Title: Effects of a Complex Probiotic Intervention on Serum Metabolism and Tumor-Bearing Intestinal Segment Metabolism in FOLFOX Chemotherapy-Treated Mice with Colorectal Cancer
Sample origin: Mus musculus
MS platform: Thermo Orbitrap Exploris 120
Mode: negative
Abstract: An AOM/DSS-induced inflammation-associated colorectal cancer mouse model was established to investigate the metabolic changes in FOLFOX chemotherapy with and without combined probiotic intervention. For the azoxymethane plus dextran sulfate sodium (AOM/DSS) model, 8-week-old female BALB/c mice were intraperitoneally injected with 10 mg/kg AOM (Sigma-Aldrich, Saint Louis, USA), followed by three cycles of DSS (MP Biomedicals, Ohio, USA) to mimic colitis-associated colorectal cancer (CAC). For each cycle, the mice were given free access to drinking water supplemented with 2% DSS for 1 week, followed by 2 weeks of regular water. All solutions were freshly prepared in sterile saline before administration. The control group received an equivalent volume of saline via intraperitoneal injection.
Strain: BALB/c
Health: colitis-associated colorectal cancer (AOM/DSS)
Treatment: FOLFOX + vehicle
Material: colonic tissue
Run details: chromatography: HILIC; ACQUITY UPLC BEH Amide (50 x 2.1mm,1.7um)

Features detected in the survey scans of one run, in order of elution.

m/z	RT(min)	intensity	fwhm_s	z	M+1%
334.850	5.01	7.1e4	34	-	-
312.006	5.02	1.2e5	50	-	-
177.040	5.04	7.8e4	53	-	-
374.966	5.05	1.2e5	26	-	-
292.868	5.05	9.6e4	32	-	-
358.940	5.05	6.8e4	39	-	-
260.962	5.07	1.4e5	56	-	-
378.962	5.07	1.1e5	30	-	-
342.965	5.07	7.0e4	29	-	-
516.810	5.07	6.7e4	29	-	-
260.891	5.07	6.4e4	50	-	-
181.014	5.08	9.5e4	70	-	-
254.920	5.08	6.2e4	30	-	-
236.869	5.10	8.3e4	25	-	-
313.003	5.11	4.1e5	73	-	-
293.996	5.12	4.2e5	33	-	-
352.966	5.12	7.8e4	22	-	-
242.872	5.12	7.1e4	27	-	-
371.973	5.13	5.8e5	28	-	-
298.930	5.13	3.5e5	58	-	-
348.900	5.13	1.2e5	31	-	-
304.999	5.13	7.4e4	24	-	-
246.949	5.14	3.4e5	33	-	-
274.989	5.14	2.0e5	26	-	-
412.827	5.14	1.3e5	33	-	-
449.950	5.14	1.0e5	28	-	-
528.924	5.14	6.5e4	29	-	-
252.923	5.16	9.1e5	27	-	-
312.854	5.16	5.2e5	30	-	-
310.854	5.16	4.0e5	31	-	-
192.911	5.16	3.9e5	25	-	-
309.855	5.16	3.8e5	29	-	-
290.945	5.16	3.7e5	71	-	-
306.856	5.16	3.5e5	29	-	-
311.855	5.16	2.5e5	29	-	-
314.858	5.16	2.2e5	28	-	-
308.854	5.16	2.1e5	29	-	-
388.831	5.16	1.9e5	17	-	-
387.832	5.16	1.7e5	21	-	-
256.918	5.16	1.4e5	46	-	-
301.905	5.16	1.3e5	41	-	-
263.951	5.16	1.3e5	24	-	-
297.152	5.16	9.9e4	20	-	-
334.895	5.16	9.8e4	41	-	-
88.991	5.16	9.8e4	7	-	-
175.946	5.16	9.6e4	33	-	-
236.987	5.16	9.0e4	17	-	-
316.888	5.16	7.1e4	35	-	-
176.943	5.16	6.7e4	37	-	-
389.984	5.16	6.6e4	33	-	-
298.876	5.16	6.4e4	32	-	-
314.964	5.16	6.3e4	29	-	-
289.948	5.17	6.7e5	36	1	14
82.954	5.17	6.5e5	39	-	-
273.882	5.17	6.4e5	24	-	-
350.859	5.17	5.6e5	22	1	27
312.890	5.17	4.6e5	24	1	16
365.929	5.17	4.1e5	32	-	-
196.903	5.17	3.6e5	27	-	-
390.831	5.17	2.5e5	21	-	-
274.880	5.17	2.5e5	24	-	-
84.951	5.17	2.4e5	37	-	-
176.895	5.17	1.7e5	25	-	-
240.870	5.17	1.6e5	31	-	-
384.833	5.17	1.6e5	19	-	-
284.918	5.17	1.6e5	24	-	-
270.888	5.17	1.5e5	23	-	-
126.905	5.17	1.5e5	54	-	-
237.870	5.17	1.3e5	32	-	-
389.832	5.17	1.3e5	16	-	-
238.869	5.17	1.3e5	30	-	-
235.912	5.17	1.2e5	28	-	-
270.925	5.17	1.2e5	21	-	-
386.831	5.17	1.0e5	16	-	-
443.906	5.17	1.0e5	10	-	-
408.878	5.17	9.4e4	17	-	-
294.879	5.17	9.0e4	25	-	-
236.910	5.17	8.2e4	31	-	-
239.870	5.17	7.7e4	27	-	-
197.957	5.17	7.1e4	57	-	-
380.867	5.17	6.9e4	33	-	-
496.799	5.17	6.2e4	15	-	-
340.930	5.18	8.4e5	24	1	18
444.903	5.18	3.7e5	15	1	25
330.900	5.18	3.4e5	21	1	18
181.947	5.18	3.3e5	57	-	-
390.980	5.18	2.3e5	33	1	19
311.168	5.18	2.2e5	26	1	25
418.902	5.18	2.0e5	32	-	-
294.905	5.18	1.6e5	31	-	-
264.949	5.18	9.5e4	23	-	-
426.892	5.18	9.4e4	29	-	-
354.871	5.18	9.1e4	13	-	-
256.949	5.18	8.1e4	31	-	-
198.983	5.18	7.5e4	36	-	-
244.960	5.18	7.4e4	23	-	-
276.949	5.18	7.4e4	36	-	-
278.920	5.18	6.3e4	26	-	-
282.957	5.19	2.4e5	27	-	-
227.004	5.19	2.3e5	38	-	-
